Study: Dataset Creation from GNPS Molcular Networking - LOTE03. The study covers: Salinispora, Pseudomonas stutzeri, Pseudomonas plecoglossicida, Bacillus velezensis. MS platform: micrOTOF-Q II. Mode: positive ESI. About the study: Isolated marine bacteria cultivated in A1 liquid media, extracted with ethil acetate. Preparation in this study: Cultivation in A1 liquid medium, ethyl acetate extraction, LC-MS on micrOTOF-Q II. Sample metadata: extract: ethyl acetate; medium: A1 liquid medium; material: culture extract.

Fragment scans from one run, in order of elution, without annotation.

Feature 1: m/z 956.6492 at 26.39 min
++++ above 50% of base peak: 133.0780,261.2139,307.2378,368.1383,423.3001,425.2846,432.1846,453.2407,463.2851,940.6717
+++ 20-50%: 270.1012,279.2750,281.0858,298.1587,299.0307,306.2740,326.0464,364.9776,367.2072,369.3925,383.4017,436.2416,491.3318,539.1652,656.4396,731.5827,809.2272,941.6107

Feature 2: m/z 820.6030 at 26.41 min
++++ above 50% of base peak: 807.5421,820.5994
+++ 20-50%: 305.2452,803.5511,804.5691
++ 5-20%: 131.9505,149.0961,261.2141,262.2052,265.1659,301.2707,303.2534,353.2166,367.2098,389.2745,423.3039,453.3452,485.2749,549.5324,550.4789,612.8660,674.4883,805.5353,806.5721
+ below 5%: 177.1392,347.2969,479.3528,565.3196

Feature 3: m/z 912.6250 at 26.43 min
++++ above 50% of base peak: 118.0600,147.0893,199.2503,261.2182,285.2348,291.2422,293.1053,340.1378,365.3296,388.9590,392.1772,398.2684,414.3062,419.2750,423.3360,522.2850,540.1765,549.4750,562.2554,563.4121,603.3083,632.4277,670.1398,855.3925,881.5442,896.5876,897.6124,898.6184

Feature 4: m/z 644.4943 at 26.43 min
++++ above 50% of base peak: 631.4419
+++ 20-50%: 491.2838
++ 5-20%: 305.2468,349.2770,459.2766,644.4924
+ below 5%: 119.0772,121.0685,133.0826,261.2166,277.2098,291.2328,309.1865,331.2632,353.2171,371.2054,460.2736,543.3644,555.3837,587.4205,613.4307,627.4606

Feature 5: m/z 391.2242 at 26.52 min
++++ above 50% of base peak: 391.2217
++ 5-20%: 101.0529,131.0850,254.2088,271.9778,273.1935,277.2099,283.2373,291.0178,306.0357,310.2921,311.0659,312.1377,318.9625,327.3315,327.8927,329.2084,331.2273,332.2335,346.2188,347.1504,351.2387,354.3169,355.2066,356.3214,374.0695,376.3434,389.2904

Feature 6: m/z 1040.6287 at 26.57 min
++++ above 50% of base peak: 105.0663,1040.6389
+++ 20-50%: 329.1923
++ 5-20%: 133.0808,328.1712,371.2087,415.2873,1023.6461,1024.5553
+ below 5%: 106.0925,113.0576,121.0631,280.1641,301.2137,327.1835,330.2172,359.1986,370.0652,401.3414,445.3975,463.3837,536.5350,543.3049,554.5777,631.4476,732.5722,786.6009,878.6337

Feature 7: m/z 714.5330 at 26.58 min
++++ above 50% of base peak: 375.2498,575.4887,697.5228,698.4882,712.4835
+++ 20-50%: 117.0811,121.0748,273.2127,291.2264,317.7092,327.2144,331.2419,332.2383,333.1393,336.3181,373.3243,392.2027,396.3146,483.3557,523.3745,532.3974,541.4488,551.4181,577.5057,579.3439,631.3494,699.4810,711.6621

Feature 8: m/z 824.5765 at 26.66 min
++++ above 50% of base peak: 824.5688
+++ 20-50%: 808.5443
++ 5-20%: 261.2226,305.2523,807.5391,809.5552
+ below 5%: 105.0716,107.0696,121.0606,133.0836,262.2235,275.2305,287.2258,306.2481,331.2597,349.2677,350.2969,353.2089,375.2597,398.2393,467.3862,525.3609,558.4277,574.3328,657.1401,668.3782,807.7611,810.5859

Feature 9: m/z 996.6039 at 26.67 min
++++ above 50% of base peak: 105.0655,996.6006
+++ 20-50%: 375.2485,511.3531
++ 5-20%: 103.0440,251.1436,261.1485,264.2055,285.2349,291.2279,297.1974,328.1629,329.1827,373.2206,374.2927,376.2307,391.2029,398.2382,423.3362,453.3264,552.3529,610.2101,647.3782,671.1760,771.4656,979.6630,980.5952,981.6498

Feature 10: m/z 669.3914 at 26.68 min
++++ above 50% of base peak: 669.3970
+ below 5%: 277.2227,309.2282,314.1803,331.2161,369.3598,377.2651,393.3050,405.1982,409.3284,419.3532,445.2152,445.3741,465.2879,495.0615,511.3297,518.3100,533.3389,534.3471,610.3002,635.5201,651.3723,653.4454,654.3937,655.4041,666.4068,666.5929,667.4067

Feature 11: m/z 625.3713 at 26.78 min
++++ above 50% of base peak: 625.3691
+ below 5%: 291.2200,310.2084,319.1228,323.2137,333.2805,363.2648,393.3031,413.3406,427.3586,445.3506,446.3686,490.2870,571.4084,607.3785,623.3541

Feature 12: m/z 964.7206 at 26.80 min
++++ above 50% of base peak: 964.7159
+++ 20-50%: 291.2237,407.3067,829.4894,830.5530,948.6892
++ 5-20%: 116.0828,117.0890,292.2190,310.2249,351.2178,393.1604,394.9201,415.1062,425.2655,426.3014,429.0801,442.1495,476.0340,509.3178,551.3359,582.4343,620.3687,633.4296,653.4445,697.5021,949.4468,950.6805
